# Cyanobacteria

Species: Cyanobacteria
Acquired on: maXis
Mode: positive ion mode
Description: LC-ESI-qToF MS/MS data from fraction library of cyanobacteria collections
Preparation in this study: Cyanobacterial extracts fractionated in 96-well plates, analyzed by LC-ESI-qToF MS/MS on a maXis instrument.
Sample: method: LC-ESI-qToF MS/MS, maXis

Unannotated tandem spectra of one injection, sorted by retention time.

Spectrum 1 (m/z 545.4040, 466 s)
[545.3992,10000] [542.3417,1675] [183.0939,1094] [192.0835,991] [126.0581,940] [148.0523,940] [173.1367,940] [499.9926,940] [158.9573,923] [510.0112,923] [260.2000,906] [196.1291,872] [507.4942,872] [505.2847,854] [479.0463,820] [195.1075,803] [397.1725,769] [429.2823,769] [480.4849,769] [528.7845,769] [119.0870,752] [373.1878,752]

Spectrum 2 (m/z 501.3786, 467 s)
[501.3757,10000] [499.3306,874] [484.7388,739] [162.1321,728] [363.1631,676] [446.8140,635] [387.2591,593] [455.8182,593] [498.3336,593] [174.0229,583] [224.1245,583] [97.0102,572] [226.9473,572] [433.8383,572] [481.3313,572] [354.6755,551] [453.2461,541] [275.1021,531] [483.1188,500] [207.1043,468] [223.0115,468] [452.1941,468]

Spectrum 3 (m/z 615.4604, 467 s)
[319.2235,10000] [320.2255,2800] [613.3430,687] [298.1657,622] [266.1106,612] [572.9756,612] [263.1203,601] [289.0907,601] [361.2464,590] [459.1873,547] [254.0822,526] [311.2564,493] [500.1169,493] [406.8611,483] [133.1012,472] [152.0529,472] [168.0468,472] [468.2330,472] [251.1877,461] [282.1316,461] [321.2362,461] [534.8243,461]

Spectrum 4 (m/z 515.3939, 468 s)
[515.3888,10000] [469.7775,854] [495.3433,854] [435.7887,795] [378.2488,750] [274.0861,735] [320.2206,735] [138.0369,690] [232.1414,690] [319.2134,690] [263.1170,660] [263.1557,660] [336.2437,630] [345.2668,630] [422.8606,630] [512.4316,615] [378.6631,600] [448.0389,600] [226.0923,585] [362.2380,585] [443.8737,585] [238.0678,570]

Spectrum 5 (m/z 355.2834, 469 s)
[355.2799,10000] [353.2087,2000] [296.1996,683] [301.2597,500] [341.2732,481] [222.0524,461] [336.3057,461] [100.0765,452] [229.1882,442] [293.1759,442] [331.3106,433] [338.3455,433] [350.2327,423] [173.1260,404] [227.9605,394] [325.1903,394] [352.2619,394] [290.9208,385] [292.0898,365] [330.9019,365] [256.8911,356] [269.1202,346]

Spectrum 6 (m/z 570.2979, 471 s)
[570.2959,10000] [450.2261,1155] [370.6579,1124] [482.2415,1108] [378.1753,1076] [376.1793,1044] [422.7052,965] [371.1217,934] [356.2026,918] [300.1346,902] [469.2514,902] [558.3865,902] [129.0521,886] [233.8488,886] [175.1088,870] [260.1147,870] [418.3137,854] [437.2524,854] [564.6307,854] [416.1103,839] [397.7350,823] [273.1808,807]

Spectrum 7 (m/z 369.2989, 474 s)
[369.2967,10000] [367.2255,2615] [367.7281,1317] [361.7268,1281] [290.2151,1261] [346.1771,1058] [330.9219,1002] [177.9754,983] [255.1746,983] [326.1970,946] [177.0182,928] [286.1674,891] [325.2405,853] [351.2241,816] [184.0294,798] [157.1031,779] [273.1807,779] [207.2073,760] [367.1819,760] [116.9312,742] [225.0729,742] [366.4015,742]

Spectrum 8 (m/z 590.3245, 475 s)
[590.3183,10000] [470.2464,3242] [440.8095,1331] [472.2531,1268] [419.2231,1164] [153.0238,1143] [166.0665,1143] [376.2463,1143] [546.8022,1143] [394.2381,1102] [193.0775,1060] [323.2192,1039] [588.4056,998] [467.1927,977] [188.9871,956] [515.8025,915] [311.2556,873] [534.8239,873] [153.0607,853] [166.0326,831] [303.1730,831] [443.1401,831]

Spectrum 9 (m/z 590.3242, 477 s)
[590.3219,10000] [471.2341,1620] [472.2412,1505] [558.2908,1202] [470.2450,1181] [559.2992,909] [502.2626,773] [473.2435,742] [452.2356,731] [223.0976,637] [297.2417,637] [166.0916,627] [183.0398,616] [562.2921,616] [527.3431,543] [154.9973,522] [341.1555,522] [290.2117,512] [291.0668,502] [203.1080,491] [494.8251,491] [581.1749,491]

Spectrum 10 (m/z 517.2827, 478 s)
[515.3906,10000] [517.2781,6260] [441.3523,558] [135.0531,479] [100.0745,360] [281.1528,338] [364.2294,321] [211.1422,315]

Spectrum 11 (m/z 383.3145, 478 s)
[383.3128,10000] [329.0058,682] [128.1357,654] [223.0322,654] [161.0921,640] [224.1244,640] [375.2240,640] [137.1404,626] [159.1152,626] [251.1308,626] [100.0765,612] [179.0683,612] [367.2020,612] [169.0105,598] [359.2252,598] [336.1999,556] [340.2701,542] [376.2232,515] [380.9438,515] [129.0543,501] [243.2114,501] [381.1847,501]

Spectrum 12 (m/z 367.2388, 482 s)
[367.2381,10000] [365.1932,1123] [208.8550,472] [365.2658,472] [116.0505,465] [333.2140,449] [239.0945,410] [211.0352,387] [337.7050,387] [195.0794,380] [135.0947,372] [257.1878,372] [135.1109,364] [156.1367,349] [344.2283,349] [305.1376,341] [365.3013,341] [302.8820,333] [352.2095,325] [365.1471,325] [257.1240,310] [172.1140,302]

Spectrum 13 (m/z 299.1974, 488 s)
[299.1959,10000] [251.1981,1047] [257.2462,937] [125.1367,783] [219.2113,688] [297.2392,666] [233.1918,651] [220.2146,637] [181.1586,578] [233.2343,424] [129.0701,417] [258.2747,395] [113.0935,388] [163.0634,388] [171.1726,388] [132.9449,381] [155.1038,381] [237.0615,381] [238.2209,381] [237.2180,373] [97.0690,366] [256.2630,366]

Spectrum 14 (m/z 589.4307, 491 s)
[589.4297,10000] [587.3139,3379] [411.3610,1465] [191.0502,1250] [239.2361,1133] [261.1770,1074] [583.3312,1035] [320.1884,1016] [450.8405,977] [517.7208,977] [276.1427,957] [148.1102,938] [395.3573,918] [204.1559,898] [430.3710,898] [438.8560,879] [544.0969,859] [579.8609,859] [311.1819,840] [443.1527,840] [369.1649,820] [452.2065,820]

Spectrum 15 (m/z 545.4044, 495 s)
[545.4017,10000] [480.9901,1139] [501.9829,1081] [508.0030,965] [244.0717,946] [482.4841,927] [498.5107,908] [355.0875,869] [163.1192,850] [133.0895,830] [305.1409,830] [514.4606,830] [543.4007,811] [180.0497,792] [338.2390,792] [339.6974,792] [130.0691,772] [265.1773,753] [498.9908,753] [505.0958,753] [342.8742,734] [436.8443,734]

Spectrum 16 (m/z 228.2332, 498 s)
[228.2328,10000] [163.9415,1076] [201.0962,729] [149.0102,684] [212.1360,684] [187.1202,628] [140.1141,572] [182.9914,549] [120.9554,516] [130.9993,516] [109.0974,482] [112.1157,482] [198.1128,482] [182.0583,471] [194.1327,471] [90.9752,460] [186.9567,460] [210.2322,460] [226.2569,437] [153.0189,415] [203.1347,415] [133.1011,403]

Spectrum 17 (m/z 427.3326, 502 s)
[427.3295,10000] [222.1057,975] [226.9533,898] [288.9218,886] [339.2354,860] [152.0576,822] [168.0493,719] [137.0588,706] [135.1201,681] [303.1174,668] [195.1321,629] [425.2795,629] [341.9425,616] [171.1127,603] [264.1089,591] [158.9595,565] [224.1034,565] [250.2577,565] [271.1055,565] [385.1778,565] [247.1660,552] [268.9241,552]

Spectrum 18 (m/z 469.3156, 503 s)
[469.3127,10000] [463.2602,2140] [466.5254,1790] [145.0547,1052] [373.3717,1052] [177.1611,978] [393.1757,904] [467.3069,886] [467.5342,886] [312.1902,849] [343.1913,830] [345.1630,793] [436.1541,775] [466.2250,775] [467.8070,720] [353.1138,701] [358.1771,701] [327.2678,682] [369.1265,646] [376.8564,646]

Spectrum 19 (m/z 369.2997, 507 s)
[369.2968,10000] [367.2568,1010] [317.2026,721] [305.1029,517] [303.1765,475] [250.9479,450] [349.1980,432] [162.1396,424] [335.1898,424] [228.0988,416] [277.2883,416] [343.2173,382] [345.2445,382] [281.1778,373] [259.2091,365] [367.2263,365] [367.3355,365] [204.0906,348] [287.1953,348] [310.2231,348] [359.2403,348] [226.0803,339]

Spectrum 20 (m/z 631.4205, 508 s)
[631.4171,10000] [226.9543,1279] [424.9076,795] [234.1564,591] [334.1486,552] [288.9191,543] [356.9130,543] [169.0494,533] [164.1250,523] [299.1975,523] [506.9006,523] [460.2242,504] [356.9468,494] [508.1830,494] [158.9622,465] [257.1011,465] [562.4197,465] [328.2555,446] [431.2057,446] [628.5387,446] [185.0406,436] [362.9294,436]

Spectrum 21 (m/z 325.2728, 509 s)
[325.2718,10000] [179.1377,540] [137.0612,472] [313.1759,472] [216.9278,454] [239.0423,437] [277.2487,420] [277.0962,395] [283.2760,395] [323.1827,395] [151.0361,386] [287.2999,386] [321.1046,378] [135.0624,369] [277.2155,360] [149.1342,343] [263.9054,334] [265.1484,334] [306.1678,326] [322.2397,309] [323.3339,309] [260.9038,300]

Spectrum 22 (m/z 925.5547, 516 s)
[922.0092,10000] [923.0128,2610] [925.5565,1456] [924.0093,1093] [677.9769,495] [671.3079,447] [789.9953,435]

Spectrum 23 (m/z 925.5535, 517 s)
[922.0114,10000] [923.0143,4353] [925.5494,969] [789.9788,878] [924.0123,598] [677.9751,443] [565.9642,336]

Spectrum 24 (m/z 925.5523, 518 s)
[922.0096,10000] [923.0078,4263] [925.5443,1230] [924.0117,1001] [677.9750,737] [789.9827,376] [922.8948,353] [678.0217,349]

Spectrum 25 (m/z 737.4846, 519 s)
[737.4774,10000] [467.2567,1284] [735.5167,972] [735.4614,951] [511.2915,724] [574.4666,674] [512.2932,518] [347.2592,482] [579.4467,468] [419.2463,433] [625.6527,433] [309.2469,419] [681.9346,412] [468.2836,397] [330.8025,390] [617.3369,390] [317.1827,376] [350.2588,376] [574.5105,376] [730.9063,376] [194.0966,369] [556.4438,369]

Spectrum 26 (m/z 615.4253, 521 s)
[615.4218,10000] [584.3790,1375] [613.3973,1153] [107.9674,1042] [121.1087,1027] [612.4610,980] [266.1865,932] [491.2766,900] [101.9388,884] [296.1448,884] [256.1262,869] [168.0468,853] [611.8208,853] [390.2089,837] [226.9520,806] [590.3563,806] [244.1622,774] [350.9073,774] [410.2685,774] [135.0739,758] [393.9065,758] [396.7398,758]

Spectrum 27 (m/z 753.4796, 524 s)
[753.4740,10000] [467.2596,3655] [539.2781,2788] [429.1775,2367] [595.3406,1541] [751.4682,1302] [373.1154,1232] [540.2848,1190] [497.2340,1149] [361.2350,1064] [315.1020,1022] [637.4020,1022] [676.9493,1008] [375.2512,966] [459.3416,966] [526.2714,911] [553.2955,883] [249.1792,826] [609.3508,826] [481.8248,798] [485.2166,798] [678.3793,798]

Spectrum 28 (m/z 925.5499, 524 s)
[922.0076,10000] [923.0123,3577] [924.0118,1051] [925.5526,912] [789.9854,881] [677.9693,651] [566.9838,382] [563.9643,350] [657.3507,328]

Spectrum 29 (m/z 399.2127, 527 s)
[399.2120,10000] [397.2905,1809] [221.0912,1654] [166.0696,1373] [248.1247,1108] [397.3666,1108] [151.0459,967] [193.0915,936] [356.7025,920] [380.2335,889] [238.0925,873] [387.0516,873] [139.0420,858] [348.1687,858] [136.1099,811] [368.1487,811] [246.1005,780] [167.0781,764] [192.0779,764] [321.1688,764] [344.1805,764] [216.1518,749]

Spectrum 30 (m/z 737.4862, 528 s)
[737.4776,10000] [495.2912,1906] [483.2511,1816] [735.5062,700] [226.9508,676] [484.2585,619] [347.2408,594] [641.2413,546] [277.2254,489] [121.1044,464] [182.0557,464] [274.1093,456] [428.2886,440] [140.0600,407] [332.1687,407] [199.1480,399] [528.8298,383] [557.4067,383] [683.3752,383] [374.2109,374] [354.2146,367] [481.7111,367]
